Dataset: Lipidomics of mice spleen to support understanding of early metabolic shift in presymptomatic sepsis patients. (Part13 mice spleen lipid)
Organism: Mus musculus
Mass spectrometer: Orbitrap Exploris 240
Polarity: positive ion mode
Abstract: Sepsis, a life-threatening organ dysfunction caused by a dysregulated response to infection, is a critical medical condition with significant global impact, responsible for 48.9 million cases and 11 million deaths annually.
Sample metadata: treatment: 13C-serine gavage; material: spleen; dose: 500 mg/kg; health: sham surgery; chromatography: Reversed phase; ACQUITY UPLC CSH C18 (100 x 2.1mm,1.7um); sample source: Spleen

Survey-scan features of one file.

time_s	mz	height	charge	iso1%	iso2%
420	738.647	7.4e6	1	46	12
422	832.585	1.3e7	1	57	17
423	836.544	1.2e7	1	54	19
425	792.590	9.4e6	1	51	14
427	858.601	5.2e6	1	54	18
431	744.260	2.4e8	1	68	53
431	772.292	9.4e6	1	67	47
434	536.165	1.5e7	1	49	34
437	904.591	3.4e7	1	47	16
437	887.564	6.8e6	1	53	16
437	627.535	4.6e6	1	44	12
438	858.599	4.9e6	1	50	18
439	764.523	2.9e7	1	49	15
439	202.078	7.4e6	1	10	-
440	782.569	8.6e8	1	49	14
440	732.554	8.1e7	1	45	12
440	804.551	2.8e7	1	51	16
440	820.525	7.8e6	1	52	22
443	748.527	6.1e6	1	47	13
450	760.201	4.6e7	1	73	58
450	705.591	8.7e6	1	45	14
450	894.277	6.4e6	1	78	68
450	816.263	4.7e6	1	73	-
451	880.262	1.8e7	1	82	69
451	908.293	8.6e6	1	85	65
452	817.193	6.3e6	1	83	64
452	808.585	1.9e8	1	52	15
452	852.230	5.1e7	1	77	68
452	790.538	1.3e7	-	-	-
452	830.567	6.5e6	1	50	-
452	836.199	5.5e6	1	82	66
454	812.544	2.2e7	1	54	17
454	791.541	6.3e6	-	-	-
454	700.573	4.1e6	1	50	17
456	790.575	1.3e7	-	-	-
456	202.078	5.3e6	1	11	-
457	758.569	7.6e8	1	47	13
458	780.551	2.3e7	1	49	-
458	796.525	6.4e6	1	51	19
458	791.579	6.2e6	1	39	-
459	776.232	5.1e7	1	73	59
459	741.195	3.2e7	1	71	58
459	669.155	6.0e6	1	66	54
459	838.560	5.2e6	1	54	15
461	804.264	1.3e7	1	78	60
461	818.279	4.5e6	1	72	57
469	700.234	7.8e7	1	67	53
470	788.544	5.6e6	-	-	-
473	784.585	1.3e8	1	49	14
473	834.601	2.2e7	1	56	16
473	806.567	6.9e6	1	51	-
473	740.523	2.7e7	1	46	15
476	720.554	1.6e7	1	47	13
482	792.591	1.2e7	1	53	16
482	947.198	6.8e6	1	64	34
482	815.214	5.1e6	1	64	59
482	202.078	1.4e7	1	10	-
482	355.070	7.2e6	1	24	20
482	926.391	6.5e6	1	53	-
482	925.368	5.7e6	1	88	39
482	299.062	4.2e6	1	15	17
483	924.271	1.1e9	1	89	80
483	952.301	6.9e7	1	91	78
483	925.149	7.6e6	1	88	49
483	890.235	6.0e6	1	86	58
483	889.232	5.8e6	-	-	-
483	359.029	5.2e6	1	29	19
483	951.282	4.5e6	-	-	-
484	980.333	4.0e7	1	94	74
484	966.317	1.3e7	1	84	74
484	945.199	7.1e6	1	85	-
484	925.173	5.5e6	1	92	53
484	850.251	1.6e7	1	82	64
484	925.393	6.9e6	-	-	-
485	743.174	6.7e6	1	67	62
487	766.538	1.7e7	1	53	16
491	753.613	8.2e7	1	44	12
491	852.230	3.8e7	1	83	68
491	908.293	1.7e7	1	89	73
491	894.278	7.9e6	1	76	69
491	857.185	6.9e6	1	74	61
491	873.160	6.0e6	1	70	74
491	752.607	5.5e6	-	-	-
491	817.193	4.7e6	-	-	-
491	818.194	4.1e6	-	-	-
491	880.262	2.4e7	1	80	66
491	818.606	2.2e7	1	53	16
493	810.601	1.4e7	1	53	15
493	716.523	8.1e6	1	44	-
494	784.585	4.8e7	1	51	14
494	746.570	6.6e6	1	44	-
495	766.575	4.9e7	1	47	13
497	776.233	8.4e6	1	69	55
498	748.528	4.8e7	1	48	12
508	796.585	6.6e6	1	52	15
509	742.538	4.5e6	1	49	13
510	718.575	4.7e6	1	47	10
512	774.543	8.0e6	1	51	15
520	768.590	5.4e7	1	49	13
522	954.154	4.9e6	1	90	87
530	772.585	5.6e6	1	49	13
533	794.606	9.9e7	1	51	14
535	816.588	5.2e6	1	49	20
537	1104.171	5.8e6	1	108	107
538	724.528	9.5e7	1	45	12
538	820.622	7.6e6	1	54	17
539	810.601	4.6e7	1	52	16
539	746.510	4.3e6	-	-	-
542	744.590	3.7e7	1	47	12
542	731.606	2.8e7	1	46	12
543	834.601	5.2e7	1	52	18
547	772.526	8.7e6	-	-	-
549	734.569	8.4e8	1	45	11
550	750.543	3.5e7	1	48	14
550	756.551	3.3e7	1	47	13
550	1468.132	1.1e7	1	86	42
550	202.078	5.6e6	1	12	-
553	770.605	2.4e7	1	51	13
553	840.575	6.9e6	-	-	-
553	837.617	4.1e6	-	-	-
565	700.528	4.5e6	1	45	13
566	782.567	1.8e7	1	47	14
566	798.541	4.3e6	1	48	18
566	760.585	3.7e8	1	46	13
571	926.251	6.3e6	1	93	81
572	818.279	1.7e8	1	75	63
572	846.311	6.5e6	1	76	61
574	610.184	2.5e7	1	56	40
580	560.502	7.5e6	1	38	14
581	538.519	1.3e7	1	38	11
581	520.509	8.5e6	1	40	10
581	768.554	4.8e6	1	45	14
583	790.560	5.6e6	1	49	-
584	770.606	4.4e6	-	-	-
585	810.600	3.8e8	1	51	15
586	792.554	4.1e7	1	50	16
586	832.583	1.6e7	1	52	16
586	848.556	4.4e6	1	58	22
588	786.601	8.6e7	1	50	14
590	834.220	1.9e7	1	80	68
591	894.187	6.9e7	1	82	73
591	836.616	2.2e7	1	52	15
592	936.234	5.8e6	1	86	75
593	922.218	1.3e7	1	80	75
608	1014.267	6.2e6	1	61	-
610	786.601	1.6e8	1	49	14
610	1012.268	7.7e6	1	83	-
610	808.583	5.5e6	1	47	-
611	984.237	1.6e7	1	92	89
612	812.616	1.1e7	1	48	15
618	1044.204	1.4e7	1	102	97
625	774.253	4.6e7	1	74	57
625	876.267	4.1e6	1	84	71
625	862.251	1.2e7	-	-	-
627	817.193	9.5e6	-	-	-
627	818.194	8.1e6	-	-	-
627	834.220	1.2e8	1	78	66
627	863.252	9.7e6	1	83	47
628	718.575	8.3e6	1	45	16
629	1040.334	8.1e6	1	97	85
629	819.192	7.2e6	1	52	35
629	1054.352	2.0e7	1	101	92
629	1021.216	4.8e6	1	66	-
629	1019.217	4.7e6	-	-	-
630	768.554	8.9e7	1	49	14
630	1026.320	2.3e7	1	98	88
631	998.289	7.1e8	1	94	89
631	999.426	4.6e6	1	89	47
631	1058.351	6.2e6	-	-	-
631	1020.219	4.4e6	-	-	-
632	764.574	1.3e7	-	-	-
632	202.078	1.3e7	1	15	-
632	750.558	7.5e6	1	54	-
632	748.585	5.0e6	1	51	14
634	736.543	2.9e8	1	52	14
634	663.454	1.0e8	1	47	12
634	680.480	7.8e7	1	47	12
634	722.528	2.7e7	1	57	14
634	1398.989	2.6e7	1	93	46
634	685.436	1.4e7	1	48	12
634	1342.927	1.3e7	1	89	47
634	765.577	6.8e6	1	38	-
635	701.410	1.2e7	1	45	-
636	708.512	4.7e7	1	52	14
636	1370.958	5.1e6	1	80	43
636	706.496	4.3e6	1	63	-
638	794.569	6.4e6	1	47	19
638	796.621	6.3e6	1	48	16
643	984.237	1.1e7	1	93	87
654	720.590	3.2e7	1	44	11
654	834.220	8.7e6	1	79	69
657	744.554	1.0e7	1	47	14
659	812.616	1.2e7	1	51	14
662	752.559	1.4e7	1	49	13
662	776.559	1.0e7	1	50	-
666	746.606	5.1e7	1	47	12
668	670.188	4.2e6	1	64	50
671	1044.204	6.0e6	1	101	101
685	834.220	3.6e7	1	80	68
693	796.622	7.7e6	1	52	14
